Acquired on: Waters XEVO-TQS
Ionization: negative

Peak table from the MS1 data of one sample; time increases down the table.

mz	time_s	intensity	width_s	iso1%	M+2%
146.937	161	3.9e6	14	-	-
62.339	161	1.9e6	98	-	-
213.023	161	1.4e6	100	-	-
218.786	161	1.2e6	35	-	-
297.034	161	1.0e6	22	-	-
324.951	163	2.8e6	14	-	-
173.001	163	1.8e6	92	-	-
219.170	163	1.7e6	20	-	-
135.603	163	1.3e6	69	-	-
296.841	163	1.2e6	39	-	-
172.552	163	1.1e6	20	-	-
168.454	163	1.0e6	10	-	-
255.093	165	1.7e6	27	-	-
173.129	165	1.6e6	10	-	-
311.184	165	1.6e6	16	-	-
219.106	167	2.1e6	37	-	-
172.809	167	1.4e6	57	-	-
218.914	167	1.3e6	41	-	-
841.160	167	1.3e6	16	-	-
233.194	167	6.9e5	16	-	-
324.630	169	1.5e6	27	-	-
233.258	169	1.3e6	16	-	-
94.553	171	1.7e6	29	-	-
311.120	171	1.7e6	37	-	-
255.285	171	1.4e6	18	-	-
95.193	173	2.0e6	18	-	-
310.736	173	1.6e6	22	-	-
339.421	173	1.2e6	22	-	-
169.351	173	1.1e6	10	-	-
219.298	173	9.8e5	14	-	-
169.287	175	2.8e6	20	-	-
61.443	175	1.2e6	24	-	-
218.722	175	8.5e5	12	-	-
310.928	177	2.0e6	37	-	-
232.745	177	1.4e6	18	-	-
212.895	177	1.2e6	24	-	-
172.937	179	1.4e6	33	-	-
255.029	181	1.9e6	35	-	-
194.965	181	1.6e6	57	-	-
146.425	181	1.6e6	75	-	-
255.349	181	1.5e6	37	-	-
324.695	181	1.4e6	47	-	-
311.248	181	1.0e6	14	-	-
325.463	184	1.6e6	75	-	-
173.129	184	1.3e6	20	-	-
135.539	184	1.2e6	27	-	-
147.130	186	3.4e6	29	-	-
172.680	186	2.2e6	27	-	-
126.829	186	7.7e5	22	-	-
168.774	188	2.9e6	35	-	-
194.517	188	1.4e6	29	-	-
229.160	188	1.3e6	22	-	-
218.978	188	1.2e6	20	-	-
296.841	188	1.2e6	18	-	-
338.973	188	1.0e6	29	-	-
135.667	192	1.1e6	47	-	-
148.218	192	8.1e5	20	-	-
219.234	194	1.5e6	8	-	-
228.391	194	1.4e6	14	-	-
148.154	194	1.1e6	24	-	-
94.489	194	1.1e6	67	-	-
310.672	194	1.0e6	18	-	-
147.258	196	2.2e6	27	-	-
228.455	196	1.2e6	18	-	-
644.686	196	1.2e6	14	-	-
255.093	196	1.1e6	49	-	-
282.819	196	1.0e6	16	-	-
191.187	196	9.3e5	16	-	-
325.335	198	2.1e6	47	-	-
135.731	198	1.7e6	45	-	-
296.777	198	1.4e6	41	-	-
258.999	198	1.2e6	24	-	-
61.186	198	1.1e6	39	-	-
233.002	200	1.5e6	29	-	-
339.229	200	1.0e6	18	-	-
311.440	202	1.2e6	20	-	-
297.162	202	9.7e5	27	-	-
325.527	204	2.1e6	16	-	-
190.739	204	1.5e6	53	-	-
172.552	204	1.1e6	29	-	-
190.803	204	1.0e6	27	-	-
311.312	206	1.2e6	12	-	-
60.802	206	1.1e6	14	-	-
283.331	208	1.7e6	16	-	-
283.075	208	1.7e6	31	-	-
296.970	208	1.3e6	37	-	-
269.116	208	1.1e6	12	-	-
191.123	208	1.0e6	16	-	-
297.098	208	8.8e5	35	-	-
60.866	208	8.4e5	27	-	-
135.987	210	1.9e6	12	-	-
233.066	210	1.4e6	31	-	-
339.357	210	1.3e6	12	-	-
163.011	210	1.0e6	12	-	-
172.680	210	8.7e5	14	-	-
94.745	212	2.8e6	29	-	-
219.170	212	1.4e6	24	-	-
339.037	212	1.1e6	24	-	-
219.362	212	7.2e5	12	-	-
60.930	214	1.3e6	29	-	-
